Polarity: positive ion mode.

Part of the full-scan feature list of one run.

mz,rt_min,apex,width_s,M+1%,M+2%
375.225,1.11,4.5e3,4,19,-
257.975,1.12,4.5e3,2,-,-
271.154,1.12,9.3e3,8,31,-
130.967,1.13,1.2e4,78,-,-
215.140,1.14,8.6e3,2,-,-
154.990,1.14,5.4e3,154,-,-
311.124,1.16,1.0e4,5,15,-
272.933,1.16,4.2e3,11,-,-
231.910,1.17,3.8e3,3,-,-
485.197,1.18,8.9e3,6,20,-
339.165,1.18,3.8e3,5,24,-
158.961,1.19,6.3e3,30,-,-
236.073,1.20,2.2e4,8,-,-
288.204,1.20,4.9e3,3,-,-
257.975,1.20,4.9e3,4,-,-
288.200,1.20,4.7e3,3,-,-
272.936,1.22,4.2e3,3,-,-
255.942,1.23,6.6e3,3,-,-
231.907,1.23,4.1e3,12,-,-
139.988,1.24,4.4e3,83,-,-
236.070,1.25,2.2e4,1,-,-
268.103,1.25,1.6e4,4,14,-
290.087,1.25,4.0e3,4,-,-
136.062,1.25,8.4e3,5,-,-
348.070,1.28,8.1e3,6,13,-
279.096,1.28,5.2e3,2,-,-
257.975,1.29,4.9e3,3,-,-
261.143,1.29,4.4e3,4,-,-
110.009,1.29,2.4e4,76,-,-
215.092,1.30,6.6e3,44,-,-
218.145,1.30,1.5e4,4,-,-
218.974,1.34,3.9e3,28,-,-
236.070,1.36,2.2e4,6,-,-
195.963,1.37,4.6e3,40,-,-
255.945,1.37,7.8e3,26,-,-
185.115,1.37,4.7e3,3,-,-
218.151,1.38,9.5e3,31,-,-
257.975,1.38,5.2e3,8,-,-
239.101,1.38,4.3e3,4,-,-
316.052,1.38,5.2e3,77,-,-
